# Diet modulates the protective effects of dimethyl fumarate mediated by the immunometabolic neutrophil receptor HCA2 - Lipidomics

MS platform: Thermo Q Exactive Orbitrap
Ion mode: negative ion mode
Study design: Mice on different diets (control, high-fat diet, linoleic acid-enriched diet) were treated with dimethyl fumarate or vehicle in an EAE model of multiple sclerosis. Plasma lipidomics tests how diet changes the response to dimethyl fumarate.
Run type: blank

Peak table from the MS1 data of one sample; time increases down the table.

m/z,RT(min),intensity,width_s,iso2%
1210.993,34.87,1.8e4,15,-
804.817,34.89,3.1e4,10,-
1337.754,34.89,2.7e4,16,-
673.449,34.89,2.6e4,55,-
818.554,34.89,2.2e4,40,-
719.484,34.89,2.2e4,21,-
1109.897,34.89,2.1e4,40,-
697.400,34.89,1.8e4,15,-
976.764,34.89,1.8e4,8,-
662.382,34.91,2.3e4,61,-
636.760,34.91,1.9e4,8,-
1057.782,34.91,1.9e4,10,-
674.402,34.91,1.8e4,21,-
1150.796,34.93,2.3e4,16,-
566.901,34.93,2.0e4,8,-
1119.764,34.96,2.6e4,13,-
886.820,34.96,2.0e4,27,-
673.413,34.96,1.8e4,12,-
497.169,34.98,3.1e4,176,-
908.860,34.98,2.7e4,33,-
1540.721,34.98,2.5e4,22,-
1285.764,34.98,2.0e4,8,-
998.822,35.00,3.5e4,77,-
564.937,35.00,2.5e4,178,-
1217.776,35.00,2.5e4,72,-
772.804,35.00,2.0e4,46,-
908.778,35.00,1.9e4,8,-
1156.928,35.00,1.8e4,21,-
1326.731,35.02,2.9e4,43,-
1060.762,35.02,2.0e4,25,-
569.854,35.05,2.9e4,164,-
1340.747,35.05,2.4e4,15,-
480.955,35.05,2.2e4,27,-
780.878,35.05,2.2e4,12,-
1008.779,35.05,2.1e4,12,-
740.895,35.05,1.9e4,48,-
860.567,35.05,1.7e4,41,-
1278.083,35.07,2.6e4,66,-
1002.809,35.07,2.5e4,76,-
452.151,35.07,2.4e4,148,-
970.826,35.07,2.0e4,15,-
821.842,35.07,1.9e4,14,-
867.858,35.09,3.9e4,17,-
946.837,35.09,2.9e4,196,-
297.153,35.09,2.5e4,208,-
719.860,35.09,2.2e4,13,-
1044.834,35.09,2.1e4,18,-
1038.814,35.09,2.0e4,17,-
1163.805,35.11,2.8e4,26,-
1364.791,35.11,2.5e4,62,-
768.900,35.11,2.1e4,116,-
594.883,35.11,1.9e4,35,-
1173.799,35.13,2.4e4,12,-
551.917,35.13,2.3e4,116,-
986.879,35.13,2.2e4,32,-
1202.780,35.13,2.1e4,20,-
1065.307,35.13,2.0e4,8,-
565.800,35.13,1.9e4,13,-
783.105,35.13,1.8e4,35,-
1134.795,35.16,3.2e4,65,-
1030.819,35.16,2.6e4,13,-
851.093,35.16,2.2e4,92,-
1059.795,35.16,2.2e4,17,-
1014.823,35.16,2.0e4,16,-
1211.993,35.16,1.9e4,8,-
1231.792,35.16,1.8e4,31,-
1070.796,35.18,2.7e4,38,-
787.847,35.20,2.7e4,34,-
628.890,35.20,2.5e4,58,-
1215.804,35.20,2.5e4,10,-
916.630,35.20,2.2e4,29,-
430.067,35.20,2.2e4,35,-
662.871,35.20,2.2e4,79,-
876.867,35.20,1.9e4,12,-
962.831,35.22,3.1e4,63,-
1105.813,35.22,2.6e4,21,-
636.828,35.22,1.9e4,30,-
1066.808,35.24,3.2e4,61,-
878.850,35.24,3.0e4,102,-
1124.765,35.24,2.5e4,14,-
1337.757,35.24,2.3e4,12,-
1183.962,35.24,2.0e4,55,-
970.338,35.24,2.0e4,8,-
582.880,35.24,1.8e4,14,-
718.857,35.24,1.8e4,33,-
812.568,35.26,2.0e4,19,-
760.779,35.28,2.9e4,21,-
991.810,35.28,2.5e4,15,-
744.493,35.28,2.3e4,24,-
1004.329,35.28,2.2e4,19,-
672.861,35.28,2.2e4,30,-
774.543,35.28,2.1e4,27,-
828.851,35.28,2.0e4,15,-
1305.114,35.28,1.9e4,21,-
1210.993,35.28,1.9e4,17,-
673.449,35.28,1.8e4,13,-
1147.815,35.33,2.8e4,160,-
818.833,35.33,2.3e4,79,-
1365.976,35.33,2.0e4,32,-
634.889,35.35,2.7e4,58,-
330.964,35.35,2.0e4,42,-
480.954,35.35,2.0e4,28,-
987.068,35.35,1.9e4,32,-
719.483,35.35,1.8e4,15,-
1249.049,35.38,3.2e4,94,-
954.807,35.38,2.8e4,35,-
696.877,35.38,2.0e4,20,-
976.766,35.38,1.8e4,48,-
579.873,35.38,1.8e4,52,-
1277.080,35.40,2.9e4,70,-
1071.822,35.40,2.8e4,41,-
1340.746,35.40,2.8e4,39,-
1154.927,35.40,2.7e4,111,-
695.402,35.40,2.5e4,61,-
1622.721,35.40,2.4e4,22,-
1150.799,35.40,2.1e4,26,-
883.649,35.40,1.9e4,22,-
731.834,35.40,1.7e4,16,-
393.172,35.42,2.3e4,150,-
964.743,35.42,2.1e4,15,-
383.982,35.42,2.0e4,28,-
1194.992,35.42,1.8e4,11,-
604.919,35.44,2.1e4,24,-
1554.736,35.46,2.4e4,9,-
1044.834,35.46,2.2e4,20,-
821.499,35.46,2.1e4,17,-
720.825,35.46,1.9e4,14,-
856.800,35.49,2.4e4,10,-
753.853,35.49,2.3e4,40,-
970.827,35.49,1.9e4,25,-
886.820,35.51,1.8e4,13,-
902.839,35.53,2.1e4,14,-
614.870,35.53,1.9e4,33,-
1337.757,35.55,2.1e4,13,-
810.862,35.55,2.0e4,42,-
1127.900,35.55,2.0e4,33,-
925.821,35.55,1.8e4,28,-
992.774,35.57,2.6e4,108,-
700.913,35.57,2.3e4,112,-
828.767,35.57,1.9e4,31,-
1182.959,35.57,1.7e4,25,-
908.860,35.59,3.6e4,10,-
1540.722,35.59,2.7e4,24,-
1394.719,35.59,2.7e4,27,-
1155.931,35.59,2.3e4,38,-
1239.022,35.59,2.3e4,26,-
1215.801,35.59,2.3e4,20,-
594.882,35.59,2.2e4,20,-
1108.893,35.59,2.2e4,11,-
1163.802,35.59,2.1e4,10,-
1082.812,35.59,1.9e4,8,-
1223.025,35.59,1.9e4,5,-
604.872,35.59,1.8e4,8,-
772.884,35.61,3.3e4,34,-
1192.757,35.61,2.4e4,11,-
628.890,35.61,2.4e4,10,-
1218.784,35.61,2.1e4,16,-
715.849,35.61,2.0e4,32,-
1299.773,35.61,1.9e4,13,-
1361.174,35.61,1.8e4,16,-
1283.787,35.63,2.6e4,62,-
840.872,35.63,2.6e4,116,-
1265.983,35.63,2.1e4,24,-
1133.797,35.66,3.9e4,88,-
1285.763,35.66,2.3e4,14,-
636.828,35.66,2.1e4,19,-
742.874,35.66,2.0e4,21,-
647.861,35.66,2.0e4,13,-
1109.897,35.66,1.8e4,16,-
968.825,35.66,1.7e4,11,-
380.921,35.71,4.3e4,15,-
929.818,35.71,3.1e4,11,-
558.837,35.71,2.5e4,18,-
702.877,35.71,2.5e4,82,-
1250.709,35.71,2.4e4,15,-
1042.809,35.71,2.0e4,26,-
729.512,35.73,3.4e4,34,-
581.871,35.73,3.2e4,89,-
702.757,35.73,2.5e4,27,-
565.836,35.73,1.8e4,12,-
670.731,35.76,7.8e4,14,-
861.828,35.76,3.6e4,60,-
435.895,35.76,2.7e4,31,-
439.889,35.76,2.6e4,157,-
718.764,35.76,2.6e4,17,-
1124.768,35.76,2.6e4,17,-
565.800,35.76,2.3e4,65,-
483.120,35.76,2.2e4,19,-
809.720,35.76,2.2e4,10,-
497.813,35.76,2.1e4,16,-
836.888,35.76,2.0e4,58,-
672.732,35.76,1.9e4,8,-
788.522,35.78,7.6e4,148,-
706.426,35.78,7.2e4,59,-
514.800,35.78,7.0e4,49,-
650.363,35.78,6.5e4,39,-
672.446,35.78,5.7e4,184,-
816.554,35.78,5.6e4,300,59
567.856,35.78,5.3e4,22,63
728.473,35.78,5.1e4,299,-
